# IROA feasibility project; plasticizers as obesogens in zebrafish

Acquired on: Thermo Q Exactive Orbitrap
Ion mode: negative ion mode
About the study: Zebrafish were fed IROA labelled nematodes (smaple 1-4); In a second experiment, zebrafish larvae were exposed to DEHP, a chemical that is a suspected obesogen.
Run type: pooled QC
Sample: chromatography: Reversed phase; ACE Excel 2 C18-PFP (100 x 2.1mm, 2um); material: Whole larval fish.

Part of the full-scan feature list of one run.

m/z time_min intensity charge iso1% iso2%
271.154 10.62 6.3e5 1 15 2
397.206 10.63 1.1e6 1 24 5
369.174 10.64 8.0e6 1 21 4
437.162 10.64 5.2e5 1 24 6
448.308 10.65 8.8e5 1 28 5
359.171 10.67 7.0e5 1 20 3
403.197 10.72 5.3e5 1 22 5
510.251 10.73 4.8e5 1 33 9
341.157 10.74 3.8e6 1 16 3
273.171 10.74 1.0e8 1 16 2
309.146 10.74 2.7e6 1 14 30
569.329 10.74 1.5e6 1 31 6
547.348 10.74 1.1e6 1 30 6
331.128 10.74 5.2e5 1 19 34
359.170 10.74 1.7e6 1 19 4
273.171 10.84 2.3e6 1 15 2
359.171 10.87 2.3e6 1 19 3
298.126 10.88 1.9e6 - - -
156.066 10.88 4.1e7 1 7 1
230.139 10.88 1.6e7 1 12 1
483.269 10.88 1.2e6 1 25 5
461.286 10.88 5.5e5 1 23 5
273.171 10.90 1.5e6 1 15 2
329.233 10.96 1.1e6 1 17 3
229.144 11.01 1.5e6 1 13 1
373.186 11.01 9.6e5 1 21 3
239.092 11.02 7.5e6 1 13 2
512.267 11.02 7.5e5 1 30 8
329.233 11.08 1.0e6 1 18 3
241.145 11.10 1.2e6 1 14 2
373.186 11.11 1.6e6 1 20 3
239.059 11.17 6.4e5 - - -
213.015 11.20 1.7e6 1 7 1
169.087 11.22 6.9e5 1 10 1
287.186 11.26 1.7e6 1 17 2
373.186 11.31 8.1e5 1 20 3
448.308 11.32 2.3e6 1 29 5
187.134 11.32 6.6e5 1 12 1
459.258 11.35 1.2e6 1 27 5
387.203 11.40 1.9e6 1 22 5
190.051 11.43 1.0e8 1 11 1
264.124 11.43 4.5e7 1 15 2
529.257 11.43 6.5e6 1 32 7
551.237 11.43 3.0e6 1 30 6
147.045 11.43 2.4e6 1 10 -
332.110 11.43 2.0e6 - - -
568.267 11.45 2.4e6 1 33 8
590.246 11.45 7.9e5 1 32 8
229.061 11.46 1.8e7 1 12 1
303.134 11.46 1.6e7 1 18 2
448.308 11.46 1.6e6 1 28 6
629.258 11.46 9.2e5 1 41 9
607.274 11.46 2.2e6 1 38 9
371.122 11.47 1.5e6 1 19 3
243.160 11.53 5.7e5 1 14 2
387.203 11.54 9.1e6 1 22 4
409.183 11.54 9.7e5 1 23 4
180.103 11.63 5.4e5 1 10 1
329.233 11.67 8.6e5 1 20 3
301.201 11.76 3.7e6 1 18 2
401.218 11.77 6.6e6 1 24 4
423.202 11.77 7.1e5 1 24 3
241.087 11.98 2.1e6 1 18 2
315.217 12.05 4.9e5 1 18 2
415.232 12.07 8.2e6 1 24 4
437.214 12.07 8.5e5 1 24 4
185.097 12.11 9.6e5 1 15 1
170.074 12.11 5.1e5 1 13 1
229.087 12.11 4.9e5 1 16 2
293.176 12.12 2.3e6 1 19 2
350.028 12.15 1.5e6 1 17 9
267.124 12.16 1.3e6 1 15 2
315.217 12.24 6.5e5 1 20 3
429.248 12.38 4.8e6 1 24 4
451.230 12.38 5.4e5 1 23 4
265.147 12.52 5.7e5 1 14 3
420.249 12.54 1.5e6 1 24 4
512.301 12.60 1.3e6 1 26 5
443.264 12.71 2.7e7 1 25 5
465.248 12.71 1.9e6 1 26 5
293.175 12.77 3.7e6 1 20 2
313.079 12.80 4.8e5 1 27 15
538.316 12.84 1.4e6 1 28 6
476.277 12.89 5.2e5 1 26 6
500.276 12.92 7.7e5 1 29 5
315.254 12.97 1.4e6 1 21 3
564.330 13.02 2.4e6 1 29 7
588.332 13.03 9.1e5 1 32 7
476.277 13.05 2.8e6 1 25 5
457.281 13.05 8.5e5 1 27 5
500.276 13.05 1.6e6 1 28 6
524.280 13.05 7.2e5 1 30 6
317.059 13.07 9.4e5 1 17 31
231.022 13.07 7.2e5 1 15 33
526.313 13.09 6.2e5 1 27 5
612.330 13.14 7.4e5 1 32 7
588.330 13.15 3.2e6 1 34 8
564.331 13.16 1.3e7 1 29 6
632.316 13.17 5.2e5 1 32 8
277.180 13.24 6.1e5 1 21 3
